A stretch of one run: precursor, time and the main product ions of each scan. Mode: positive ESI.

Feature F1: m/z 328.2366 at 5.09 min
picco 111.084: 72
picco 146.055: 76
picco 147.072: 62
picco 158.059: 169
picco 159.067: 394
picco 160.075: 68
picco 163.068: 72
picco 169.089: 58
picco 172.077: 390
picco 173.079: 76
picco 174.055: 139
picco 175.059: 94
picco 184.077: 64
picco 185.087: 90
picco 186.090: 111
picco 188.065: 70
picco 198.097: 64
picco 199.101: 107
picco 202.084: 66
picco 216.113: 60
picco 241.142: 64
picco 300.229: 72
picco 310.215: 155
picco 311.224: 62
picco 312.197: 66
picco 325.245: 76
picco 326.246: 999
picco 328.235: 318

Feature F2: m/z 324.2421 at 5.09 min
picco 120.046: 161
picco 127.043: 68
picco 130.071: 62
picco 146.030: 158
picco 159.070: 367
picco 160.075: 316
picco 161.072: 90
picco 172.077: 999
picco 173.082: 206
picco 174.092: 76
picco 175.067: 113
picco 178.031: 54
picco 182.093: 135
picco 183.069: 229
picco 184.080: 147
picco 185.083: 361
picco 186.095: 181
picco 196.083: 85
picco 198.095: 595
picco 199.097: 152
picco 212.108: 124
picco 214.131: 56
picco 224.103: 76
picco 226.130: 87
picco 240.153: 82
picco 248.080: 59
picco 254.150: 68
picco 322.106: 56

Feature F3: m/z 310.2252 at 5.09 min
picco 147.049: 156
picco 158.079: 192
picco 159.068: 999
picco 160.079: 124
picco 172.074: 829
picco 173.082: 156
picco 175.061: 454
picco 183.067: 532
picco 184.073: 582
picco 185.085: 128
picco 186.087: 390
picco 187.073: 147
picco 188.075: 275
picco 189.048: 128
picco 197.086: 206
picco 198.092: 367
picco 211.101: 151
picco 212.112: 160
picco 213.088: 142
picco 214.094: 371
picco 224.107: 133
picco 226.154: 188
picco 227.099: 202
picco 238.113: 124
picco 282.165: 137
picco 293.170: 147
picco 294.194: 142
picco 310.221: 614

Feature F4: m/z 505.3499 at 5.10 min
picco 69.072: 37
picco 83.085: 47
picco 93.070: 33
picco 95.085: 98
picco 97.066: 52
picco 111.116: 74
picco 115.073: 36
picco 135.116: 221
picco 153.129: 999
picco 154.130: 74
picco 171.139: 425

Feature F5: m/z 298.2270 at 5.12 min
picco 159.069: 705
picco 160.072: 97
picco 168.084: 133
picco 172.077: 520
picco 173.083: 68
picco 184.076: 999
picco 185.084: 548
picco 186.090: 236
picco 198.094: 103

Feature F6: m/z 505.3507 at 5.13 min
picco 79.057: 50
picco 83.085: 49
picco 93.070: 33
picco 95.082: 49
picco 97.070: 37
picco 107.085: 57
picco 135.117: 258
picco 153.129: 999
picco 154.130: 103
picco 171.139: 424
picco 172.141: 71

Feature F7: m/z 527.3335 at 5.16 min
picco 158.999: 40
picco 159.064: 48
picco 169.055: 45
picco 187.061: 123
picco 189.153: 51
picco 193.118: 36
picco 196.070: 36
picco 207.018: 49
picco 211.130: 855
picco 212.138: 127
picco 242.156: 51
picco 246.036: 39
picco 249.124: 42
picco 300.233: 87
picco 303.274: 40
picco 313.098: 67
picco 351.100: 43
picco 357.188: 670
picco 358.189: 66
picco 363.254: 39
picco 368.105: 46
picco 376.702: 43
picco 381.260: 999
picco 382.261: 160
picco 409.180: 40
picco 416.224: 36
picco 439.238: 45
picco 452.250: 37

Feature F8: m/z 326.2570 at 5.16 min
picco 146.055: 50
picco 159.068: 258
picco 160.073: 96
picco 168.080: 88
picco 172.075: 738
picco 173.082: 169
picco 183.070: 49
picco 184.076: 312
picco 185.084: 112
picco 186.091: 77
picco 188.072: 45
picco 196.074: 33
picco 198.090: 398
picco 199.098: 162
picco 200.117: 44
picco 210.094: 54
picco 212.105: 35
picco 214.120: 37
picco 224.104: 64
picco 254.160: 35
picco 324.233: 999

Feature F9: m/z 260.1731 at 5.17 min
picco 104.057: 74
picco 130.063: 91
picco 146.058: 155
picco 147.067: 130
picco 160.070: 77
picco 175.063: 999
picco 176.066: 134
picco 186.050: 95
picco 187.090: 88
picco 188.072: 236
picco 199.098: 81
picco 216.094: 77
picco 258.159: 113

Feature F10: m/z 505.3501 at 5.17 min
picco 71.051: 31
picco 83.085: 49
picco 95.087: 38
picco 97.066: 90
picco 107.087: 37
picco 111.116: 65
picco 135.116: 296
picco 153.128: 999
picco 154.129: 169
picco 155.133: 31
picco 171.139: 524
picco 172.141: 79

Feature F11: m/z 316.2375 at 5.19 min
picco 130.063: 60
picco 144.045: 33
picco 146.060: 144
picco 147.066: 62
picco 158.060: 71
picco 159.070: 999
picco 160.072: 121
picco 162.056: 180
picco 163.056: 47
picco 172.076: 231
picco 173.082: 50
picco 175.064: 381
picco 176.067: 84
picco 184.082: 50
picco 186.089: 197
picco 187.087: 61
picco 188.072: 210
picco 189.076: 146
picco 198.092: 39
picco 200.099: 55
picco 202.088: 57
picco 214.121: 43
picco 215.123: 36
picco 228.138: 48
picco 240.145: 34
picco 256.169: 44
picco 298.221: 57
picco 314.215: 800

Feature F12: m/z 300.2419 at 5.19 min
picco 91.058: 68
picco 132.085: 59
picco 133.076: 58
picco 145.046: 48
picco 147.064: 32
picco 159.069: 900
picco 160.077: 236
picco 165.978: 76
picco 168.939: 34
picco 169.089: 46
picco 172.075: 785
picco 173.082: 126
picco 184.080: 248
picco 185.087: 175
picco 186.074: 93
picco 198.092: 42
picco 199.116: 53
picco 200.080: 41
picco 201.079: 44
picco 202.076: 59
picco 240.113: 51
picco 242.162: 37
picco 298.215: 999
picco 298.355: 46

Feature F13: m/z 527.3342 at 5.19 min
picco 169.046: 144
picco 174.090: 45
picco 187.055: 78
picco 209.082: 48
picco 210.093: 48
picco 211.131: 712
picco 229.130: 64
picco 242.142: 50
picco 247.207: 46
picco 258.138: 37
picco 269.160: 57
picco 286.188: 48
picco 286.982: 45
picco 300.074: 43
picco 313.093: 41
picco 316.219: 50
picco 353.277: 37
picco 357.190: 999
picco 358.191: 160
picco 381.264: 979
picco 382.263: 278
picco 383.270: 37
picco 395.184: 71
picco 409.167: 53
picco 412.202: 39
picco 470.112: 55
picco 480.143: 46
picco 507.290: 46

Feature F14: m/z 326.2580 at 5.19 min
picco 144.038: 36
picco 159.069: 385
picco 160.074: 112
picco 172.076: 897
picco 173.082: 300
picco 175.063: 38
picco 182.096: 35
picco 183.069: 75
picco 184.075: 327
picco 185.083: 214
picco 186.091: 82
picco 187.099: 30
picco 193.109: 30
picco 198.092: 513
picco 199.099: 93
picco 201.118: 41
picco 210.096: 41
picco 212.106: 68
picco 214.131: 48
picco 224.112: 102
picco 230.125: 30
picco 298.167: 35
picco 324.232: 999

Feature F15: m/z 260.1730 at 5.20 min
picco 118.069: 110
picco 140.145: 135
picco 146.061: 377
picco 147.067: 366
picco 158.061: 88
picco 162.060: 128
picco 168.079: 84
picco 175.064: 999
picco 176.059: 81
picco 186.059: 231
picco 188.068: 146
picco 189.074: 70
picco 202.086: 95
picco 232.170: 84
picco 257.954: 117
picco 258.144: 132

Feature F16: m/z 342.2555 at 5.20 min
picco 111.117: 80
picco 158.059: 240
picco 159.066: 999
picco 160.073: 117
picco 171.075: 75
picco 172.080: 362
picco 173.087: 160
picco 176.059: 97
picco 183.066: 85
picco 184.070: 275
picco 185.077: 232
picco 186.070: 135
picco 187.062: 77
picco 188.072: 155
picco 196.073: 132
picco 198.093: 265
picco 199.095: 112
picco 200.090: 117
picco 203.084: 110
picco 225.122: 80
picco 238.130: 82
picco 241.231: 102
picco 244.130: 205
picco 252.142: 125
picco 322.205: 92
picco 324.233: 270
picco 326.767: 82
picco 340.226: 619

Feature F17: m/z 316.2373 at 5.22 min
picco 130.062: 39
picco 146.062: 113
picco 147.073: 47
picco 158.061: 75
picco 159.069: 999
picco 160.072: 94
picco 162.057: 203
picco 163.055: 51
picco 170.093: 81
picco 172.077: 262
picco 173.080: 106
picco 174.054: 49
picco 175.064: 513
picco 176.069: 123
picco 186.093: 257
picco 187.090: 71
picco 188.070: 357
picco 189.077: 72
picco 190.083: 71
picco 200.100: 65
picco 202.088: 48
picco 214.124: 64
picco 226.131: 54
picco 242.133: 37
picco 244.138: 38
picco 267.239: 47
picco 298.214: 146
picco 314.214: 740

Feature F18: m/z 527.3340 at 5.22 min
picco 123.122: 53
picco 135.113: 41
picco 154.135: 48
picco 169.044: 54
picco 181.088: 39
picco 187.057: 44
picco 188.073: 39
picco 211.133: 952
picco 212.133: 74
picco 241.181: 48
picco 253.145: 48
picco 260.177: 46
picco 270.144: 36
picco 295.159: 41
picco 316.207: 39
picco 317.126: 48
picco 328.116: 44
picco 357.193: 999
picco 358.186: 66
picco 359.202: 39
picco 363.254: 44
picco 369.256: 39
picco 381.262: 966
picco 382.267: 151
picco 383.263: 44
picco 397.239: 41
picco 411.214: 114
picco 423.219: 51

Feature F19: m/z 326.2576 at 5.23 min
picco 123.080: 35
picco 145.054: 52
picco 158.061: 53
picco 159.069: 410
picco 160.073: 154
picco 161.072: 39
picco 162.060: 37
picco 172.077: 768
picco 173.084: 184
picco 174.086: 58
picco 183.064: 34
picco 184.078: 200
picco 185.083: 272
picco 186.091: 117
picco 196.070: 68
picco 198.091: 521
picco 199.100: 109
picco 200.104: 55
picco 202.091: 49
picco 210.086: 53
picco 212.112: 95
picco 213.109: 36
picco 224.107: 47
picco 225.112: 53
picco 226.124: 53
picco 242.158: 46
picco 256.172: 62
picco 324.233: 999

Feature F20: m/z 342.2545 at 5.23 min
picco 131.068: 136
picco 158.061: 226
picco 159.069: 889
picco 160.067: 191
picco 162.051: 139
picco 168.981: 120
picco 170.068: 171
picco 172.076: 724
picco 173.087: 155
picco 176.069: 162
picco 184.075: 288
picco 185.079: 103
picco 186.084: 278
picco 198.091: 113
picco 200.111: 249
picco 210.098: 133
picco 214.095: 97
picco 224.103: 100
picco 231.122: 103
picco 238.122: 194
picco 239.125: 100
picco 240.242: 116
picco 244.134: 107
picco 268.293: 139
picco 272.159: 103
picco 324.227: 365
picco 325.236: 133
picco 340.228: 999

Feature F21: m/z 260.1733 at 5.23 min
picco 146.061: 192
picco 147.064: 238
picco 148.079: 115
picco 159.072: 150
picco 161.048: 73
picco 172.069: 81
picco 175.063: 999
picco 183.066: 134
picco 186.060: 142
picco 188.074: 234
picco 189.081: 169
picco 200.098: 92
picco 214.159: 88
picco 258.155: 119

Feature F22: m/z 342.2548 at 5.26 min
picco 130.063: 247
picco 146.069: 140
picco 158.056: 131
picco 159.068: 999
picco 160.074: 392
picco 162.055: 224
picco 163.060: 149
picco 171.075: 149
picco 172.075: 532
picco 175.063: 383
picco 176.064: 177
picco 183.073: 205
picco 184.075: 257
picco 185.090: 205
picco 186.089: 635
picco 198.094: 481
picco 199.089: 238
picco 200.107: 191
picco 201.073: 187
picco 202.093: 168
picco 210.095: 378
picco 237.100: 163
picco 254.140: 154
picco 255.147: 140
picco 258.149: 159
picco 294.186: 135
picco 335.197: 210
picco 340.226: 644

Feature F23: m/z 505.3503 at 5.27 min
picco 83.085: 44
picco 93.070: 43
picco 95.084: 36
picco 97.065: 47
picco 107.086: 40
picco 111.116: 49
picco 135.116: 365
picco 136.119: 37
picco 153.128: 999
picco 154.130: 156
picco 171.138: 475
picco 172.143: 84
picco 189.152: 39

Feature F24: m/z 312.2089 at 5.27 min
picco 85.031: 195
picco 146.057: 593
picco 147.069: 430
picco 159.075: 422
picco 160.045: 333
picco 161.096: 268
picco 172.079: 203
picco 173.082: 219
picco 174.055: 544
picco 175.063: 942
picco 176.063: 203
picco 177.062: 219
picco 180.078: 211
picco 184.082: 219
picco 186.056: 560
picco 188.072: 999
picco 189.074: 244
picco 190.057: 235
picco 199.069: 300
picco 212.065: 211
picco 213.074: 268
picco 214.093: 252
picco 228.099: 252
picco 241.122: 268
picco 244.170: 284
picco 268.220: 195
picco 272.201: 479
picco 284.171: 244

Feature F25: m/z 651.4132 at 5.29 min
picco 83.050: 69
picco 93.068: 72
picco 94.075: 86
picco 111.117: 122
picco 129.048: 69
picco 135.116: 168
picco 136.130: 65
picco 153.130: 999
picco 154.132: 69
picco 171.139: 721
picco 172.144: 168
picco 189.158: 55
picco 190.163: 69
picco 239.089: 72
picco 260.160: 65
picco 277.124: 53
picco 293.132: 50
picco 324.237: 79
picco 387.016: 55

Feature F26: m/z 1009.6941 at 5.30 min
picco 129.055: 30
picco 135.117: 77
picco 147.066: 38
picco 153.128: 548
picco 154.132: 47
picco 171.139: 999
picco 172.142: 116
picco 189.150: 300
picco 239.092: 76
picco 257.104: 56
picco 275.116: 48
picco 293.122: 128
picco 341.271: 113
picco 342.268: 33
picco 359.280: 146

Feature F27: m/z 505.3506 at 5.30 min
picco 93.069: 39
picco 97.065: 71
picco 107.087: 55
picco 109.103: 44
picco 111.117: 91
picco 135.117: 278
picco 153.128: 999
picco 154.131: 96
picco 171.140: 598

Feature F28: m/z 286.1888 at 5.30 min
picco 106.063: 50
picco 132.047: 58
picco 146.057: 212
picco 147.071: 67
picco 153.037: 42
picco 159.068: 43
picco 162.052: 80
picco 172.080: 43
picco 174.053: 147
picco 175.064: 566
picco 176.072: 88
picco 183.075: 37
picco 184.082: 39
picco 186.056: 999
picco 187.060: 97
picco 188.071: 230
picco 189.090: 88
picco 191.210: 53
picco 196.070: 77
picco 198.095: 58
picco 200.071: 88
picco 201.074: 58
picco 202.082: 80
picco 205.115: 58
picco 210.981: 65
picco 211.129: 39
picco 214.093: 65
picco 236.120: 53

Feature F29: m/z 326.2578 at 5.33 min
picco 146.061: 37
picco 156.080: 48
picco 158.061: 59
picco 159.068: 480
picco 160.073: 44
picco 172.076: 999
picco 173.080: 408
picco 182.095: 57
picco 183.065: 44
picco 184.075: 305
picco 184.175: 31
picco 185.083: 128
picco 186.087: 87
picco 198.091: 424
picco 199.098: 115
picco 200.104: 47
picco 210.089: 32
picco 212.098: 44
picco 213.115: 33
picco 214.118: 39
picco 225.118: 38
picco 240.143: 34
picco 324.233: 770

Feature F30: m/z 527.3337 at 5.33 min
picco 109.097: 103
picco 129.106: 71
picco 154.135: 95
picco 169.055: 157
picco 174.056: 74
picco 185.081: 92
picco 193.127: 56
picco 211.130: 999
picco 236.149: 100
picco 238.122: 74
picco 244.170: 83
picco 271.192: 80
picco 288.193: 65
picco 313.132: 89
picco 328.128: 74
picco 329.159: 92
picco 357.192: 816
picco 357.321: 95
picco 358.186: 109
picco 381.263: 567
picco 382.274: 192
picco 386.201: 56
picco 411.200: 213
picco 439.248: 103
picco 509.312: 74
picco 510.329: 47
picco 524.718: 47
picco 525.312: 50

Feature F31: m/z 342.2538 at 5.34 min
picco 132.041: 132
picco 144.050: 136
picco 158.058: 226
picco 159.071: 999
picco 160.074: 152
picco 162.045: 319
picco 172.074: 610
picco 173.081: 307
picco 174.059: 245
picco 175.060: 657
picco 177.071: 117
picco 184.078: 439
picco 186.092: 350
picco 187.093: 156
picco 189.083: 121
picco 198.095: 447
picco 200.113: 412
picco 202.091: 171
picco 209.068: 121
picco 214.124: 183
picco 226.120: 167
picco 230.116: 214
picco 238.122: 117
picco 244.134: 346
picco 254.143: 144
picco 324.230: 342
picco 331.229: 132
picco 340.236: 354

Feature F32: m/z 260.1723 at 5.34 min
picco 133.053: 152
picco 135.090: 105
picco 146.060: 324
picco 147.068: 320
picco 159.056: 98
picco 175.062: 999
picco 176.069: 225
picco 177.071: 60
picco 186.057: 127
picco 188.066: 101
picco 190.083: 73
picco 229.111: 63

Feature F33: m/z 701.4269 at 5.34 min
picco 153.131: 88
picco 170.043: 79
picco 203.021: 52
picco 211.132: 64
picco 229.063: 76
picco 235.190: 88
picco 239.161: 69
picco 253.135: 83
picco 271.140: 59
picco 273.138: 61
picco 307.138: 52
picco 315.106: 999
picco 316.101: 59
picco 333.108: 167
picco 340.233: 49
picco 357.186: 101
picco 358.224: 52
picco 388.283: 71
picco 391.165: 49
picco 392.287: 66
picco 407.278: 49
picco 409.295: 665
picco 410.340: 115
picco 485.227: 64
picco 503.244: 297
picco 548.209: 71
picco 555.344: 221
picco 584.133: 49

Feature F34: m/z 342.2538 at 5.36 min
picco 158.063: 207
picco 159.070: 999
picco 160.074: 245
picco 162.057: 462
picco 172.076: 575
picco 173.084: 287
picco 174.055: 186
picco 175.062: 189
picco 176.070: 186
picco 184.076: 452
picco 185.081: 228
picco 186.083: 203
picco 188.073: 326
picco 189.074: 133
picco 198.101: 221
picco 200.111: 256
picco 201.106: 165
picco 202.077: 172
picco 208.056: 123
picco 210.089: 354
picco 215.120: 137
picco 230.113: 165
picco 240.140: 175
picco 244.136: 151
picco 291.034: 193
picco 316.910: 126
picco 324.235: 249
picco 340.236: 736

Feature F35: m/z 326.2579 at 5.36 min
picco 128.050: 57
picco 159.067: 232
picco 160.065: 80
picco 162.028: 55
picco 172.076: 999
picco 173.090: 69
picco 174.090: 57
picco 181.088: 47
picco 184.077: 86
picco 186.088: 104
picco 188.070: 47
picco 190.035: 49
picco 192.048: 39
picco 198.085: 98
picco 199.089: 51
picco 200.107: 128
picco 201.109: 37
picco 210.083: 47
picco 212.111: 51
picco 224.017: 49
picco 224.112: 65
picco 226.159: 41
picco 228.099: 51
picco 229.043: 63
picco 244.170: 55
picco 270.154: 39
picco 322.231: 73
picco 324.252: 53

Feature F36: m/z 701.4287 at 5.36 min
picco 171.167: 83
picco 179.138: 55
picco 201.082: 46
picco 211.135: 204
picco 239.156: 114
picco 260.170: 70
picco 263.057: 68
picco 285.128: 46
picco 315.105: 472
picco 333.116: 108
picco 341.269: 50
picco 350.002: 81
picco 357.186: 55
picco 358.194: 44
picco 375.244: 46
picco 381.244: 44
picco 385.212: 70
picco 409.295: 999
picco 410.298: 233
picco 439.478: 94
picco 460.187: 44
picco 461.295: 70
picco 503.248: 443
picco 505.225: 57
picco 531.277: 213
picco 555.344: 154
picco 665.602: 92
picco 697.445: 48

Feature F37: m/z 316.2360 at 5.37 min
picco 106.063: 35
picco 134.055: 41
picco 146.057: 72
picco 147.067: 75
picco 149.081: 32
picco 159.073: 96
picco 160.074: 40
picco 162.060: 91
picco 172.077: 105
picco 174.078: 36
picco 175.064: 359
picco 176.066: 96
picco 186.056: 146
picco 187.069: 39
picco 188.072: 220
picco 189.080: 70
picco 190.083: 35
picco 198.076: 40
picco 200.069: 34
picco 214.099: 66
picco 216.108: 32
picco 262.282: 39
picco 271.192: 32
picco 287.220: 41
picco 314.217: 999

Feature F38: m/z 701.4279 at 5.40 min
picco 71.048: 56
picco 86.033: 43
picco 112.993: 56
picco 144.977: 45
picco 169.047: 114
picco 172.152: 49
picco 185.012: 67
picco 201.001: 60
picco 211.130: 436
picco 229.092: 45
picco 239.163: 130
picco 305.977: 63
picco 315.105: 999
picco 316.111: 89
picco 333.118: 127
picco 339.200: 51
picco 357.196: 119
picco 389.112: 62
picco 391.164: 45
picco 409.296: 735
picco 410.294: 167
picco 418.985: 56
picco 503.258: 190
picco 504.249: 127
picco 506.616: 43
picco 555.355: 243
picco 556.351: 127
picco 571.325: 49

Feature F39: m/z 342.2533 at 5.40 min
picco 144.042: 247
picco 146.056: 156
picco 149.057: 180
picco 158.066: 301
picco 159.070: 855
picco 160.078: 174
picco 162.056: 553
picco 163.060: 162
picco 171.075: 211
picco 172.076: 999
picco 173.082: 307
picco 175.061: 500
picco 186.088: 565
picco 188.067: 403
picco 189.074: 168
picco 197.068: 193
picco 198.080: 211
picco 200.091: 349
picco 212.093: 187
picco 214.130: 150
picco 216.099: 204
picco 240.143: 343
picco 244.120: 204
picco 272.166: 174
picco 282.186: 180
picco 310.217: 174
picco 324.239: 463
picco 325.233: 343

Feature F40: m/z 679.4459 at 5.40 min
picco 81.068: 51
picco 83.050: 47
picco 85.030: 73
picco 111.045: 78
picco 125.101: 38
picco 129.057: 89
picco 135.115: 198
picco 136.121: 36
picco 147.072: 48
picco 153.053: 100
picco 153.128: 537
picco 154.133: 78
picco 163.148: 429
picco 164.152: 101
picco 171.066: 74
picco 171.139: 722
picco 172.142: 75
picco 181.158: 999
picco 182.162: 94
picco 189.154: 51
picco 195.068: 47
picco 199.170: 855
picco 200.173: 53
picco 217.178: 50
picco 239.093: 136
picco 257.101: 60
picco 275.109: 81
picco 293.123: 106

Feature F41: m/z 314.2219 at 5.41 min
picco 130.063: 38
picco 146.058: 148
picco 147.068: 50
picco 148.079: 55
picco 149.112: 64
picco 154.063: 35
picco 159.066: 193
picco 162.060: 55
picco 172.077: 77
picco 174.059: 99
picco 175.065: 559
picco 176.069: 102
picco 183.075: 42
picco 184.041: 38
picco 186.056: 97
picco 187.062: 77
picco 188.071: 93
picco 199.062: 33
picco 200.068: 107
picco 202.090: 61
picco 210.089: 63
picco 212.102: 39
picco 258.138: 53
picco 272.190: 41
picco 296.200: 52
picco 296.332: 38
picco 312.225: 314
picco 314.217: 999

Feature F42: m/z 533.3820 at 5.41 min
picco 81.067: 123
picco 83.085: 106
picco 97.066: 84
picco 107.089: 116
picco 108.081: 88
picco 111.089: 211
picco 119.082: 102
picco 135.120: 137
picco 136.122: 88
picco 137.134: 295
picco 139.113: 81
picco 143.118: 70
picco 153.130: 999
picco 154.129: 141
picco 161.133: 183
picco 163.147: 756
picco 164.159: 165
picco 171.135: 450
picco 179.141: 179
picco 181.159: 436
picco 182.169: 183
picco 199.170: 703
picco 258.056: 88
picco 329.110: 88
picco 388.321: 88
picco 399.223: 102
picco 429.223: 74
picco 531.357: 95

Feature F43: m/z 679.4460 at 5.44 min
picco 81.070: 51
picco 85.031: 86
picco 95.036: 61
picco 95.086: 99
picco 97.065: 85
picco 101.062: 79
picco 107.087: 79
picco 109.102: 106
picco 111.117: 82
picco 121.070: 70
picco 129.052: 61
picco 135.116: 142
picco 147.076: 50
picco 153.128: 695
picco 154.131: 108
picco 157.053: 121
picco 163.148: 445
picco 171.141: 521
picco 172.138: 112
picco 181.160: 999
picco 182.164: 86
picco 199.170: 932
picco 200.173: 106
picco 217.174: 59
picco 221.088: 50
picco 239.093: 80
picco 275.124: 68
picco 293.128: 261

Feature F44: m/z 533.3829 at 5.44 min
picco 73.028: 70
picco 85.031: 145
picco 95.085: 349
picco 101.056: 80
picco 107.089: 68
picco 111.083: 77
picco 112.120: 77
picco 129.127: 82
picco 133.098: 94
picco 135.118: 325
picco 136.121: 143
picco 137.136: 227
picco 138.133: 75
picco 146.051: 77
picco 153.128: 999
picco 154.130: 197
picco 155.141: 168
picco 161.131: 204
picco 162.139: 77
picco 163.151: 161
picco 171.138: 416
picco 172.136: 82
picco 179.142: 316
picco 181.161: 288
picco 183.153: 70
picco 307.116: 68
picco 316.128: 72
picco 531.383: 103

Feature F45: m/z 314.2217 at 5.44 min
picco 120.044: 82
picco 142.060: 47
picco 146.063: 119
picco 147.068: 57
picco 159.064: 45
picco 170.067: 82
picco 174.057: 144
picco 175.064: 570
picco 183.084: 49
picco 184.103: 78
picco 186.056: 568
picco 187.055: 100
picco 188.072: 384
picco 189.083: 107
picco 199.072: 70
picco 200.062: 43
picco 202.083: 94
picco 212.074: 49
picco 213.078: 47
picco 226.082: 53
picco 230.116: 72
picco 240.103: 57
picco 269.202: 59
picco 270.196: 60
picco 296.348: 82
picco 298.179: 45
picco 312.221: 113
picco 314.219: 999

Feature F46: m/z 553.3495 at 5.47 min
picco 159.072: 72
picco 169.045: 178
picco 187.054: 241
picco 198.083: 69
picco 203.020: 86
picco 211.132: 494
picco 212.141: 100
picco 239.166: 164
picco 268.156: 112
picco 270.191: 66
picco 286.183: 86
picco 313.086: 83
picco 339.176: 63
picco 357.188: 838
picco 358.200: 218
picco 407.277: 999
picco 408.273: 66
picco 409.282: 109
picco 410.353: 60
picco 509.086: 60
picco 535.316: 78
picco 551.346: 98

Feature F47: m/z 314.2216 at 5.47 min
picco 132.070: 225
picco 146.059: 475
picco 147.070: 290
picco 159.072: 234
picco 172.094: 161
picco 174.047: 467
picco 175.063: 999
picco 176.067: 250
picco 184.073: 459
picco 186.060: 822
picco 187.055: 306
picco 188.064: 459
picco 189.080: 161
picco 198.083: 354
picco 200.102: 217
picco 207.100: 250
picco 210.092: 217
picco 213.124: 346
picco 216.093: 266
picco 217.125: 314
picco 227.099: 185
picco 240.142: 282
picco 243.184: 234
picco 259.225: 193
picco 272.201: 290
picco 312.191: 411

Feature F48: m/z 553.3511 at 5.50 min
picco 149.096: 78
picco 169.047: 195
picco 172.035: 133
picco 186.053: 121
picco 187.063: 121
picco 211.132: 636
picco 212.140: 117
picco 213.133: 94
picco 237.143: 66
picco 239.185: 86
picco 251.130: 90
picco 270.195: 160
picco 285.162: 86
picco 296.189: 105
picco 333.040: 86
picco 357.191: 960
picco 358.195: 246
picco 381.367: 82
picco 385.223: 94
picco 407.274: 999
picco 408.285: 371
picco 409.284: 242
picco 410.288: 148
picco 411.205: 90
picco 479.555: 78
picco 494.040: 74
picco 509.085: 98
picco 536.791: 168

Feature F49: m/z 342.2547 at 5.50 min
picco 108.094: 213
picco 148.070: 185
picco 159.071: 675
picco 162.052: 231
picco 172.071: 416
picco 174.064: 305
picco 175.063: 999
picco 176.071: 250
picco 186.051: 500
picco 188.069: 610
picco 189.073: 296
picco 198.083: 213
picco 199.090: 268
picco 200.073: 573
picco 201.117: 389
picco 202.096: 222
picco 210.101: 231
picco 213.105: 222
picco 214.106: 241
picco 215.087: 222
picco 229.110: 204
picco 239.165: 250
picco 240.231: 305
picco 244.159: 324
picco 258.148: 666
picco 322.906: 324
picco 324.224: 231
picco 340.237: 712

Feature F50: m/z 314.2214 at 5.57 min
picco 120.051: 67
picco 146.061: 244
picco 147.072: 213
picco 158.061: 67
picco 159.080: 96
picco 161.048: 74
picco 174.059: 234
picco 175.064: 999
picco 176.067: 85
picco 186.063: 117
picco 187.064: 110
picco 188.072: 422
picco 189.078: 156
picco 200.071: 145
picco 202.086: 127
picco 213.069: 131
picco 216.103: 110
picco 228.099: 74
picco 242.122: 81
picco 272.254: 124
picco 285.171: 117
picco 296.341: 103
picco 312.185: 205

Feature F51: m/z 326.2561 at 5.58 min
picco 159.072: 612
picco 160.081: 190
picco 168.079: 251
picco 172.069: 313
picco 173.090: 279
picco 175.067: 143
picco 183.075: 204
picco 184.074: 999
picco 185.084: 958
picco 186.090: 197
picco 190.028: 306
picco 198.110: 197
picco 199.092: 204
picco 200.098: 150
picco 210.083: 143
picco 213.115: 163
picco 226.120: 211
picco 227.099: 183
picco 237.120: 258
picco 238.122: 136
picco 249.064: 272
picco 256.166: 245
picco 258.149: 156
picco 270.175: 183

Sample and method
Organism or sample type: Pseudomonas aeruginosa
Mass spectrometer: microTOF LC
Preparation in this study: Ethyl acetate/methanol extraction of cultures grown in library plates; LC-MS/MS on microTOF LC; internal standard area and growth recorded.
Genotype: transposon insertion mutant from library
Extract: ethyl acetate/methanol
Strain: PA14
Study: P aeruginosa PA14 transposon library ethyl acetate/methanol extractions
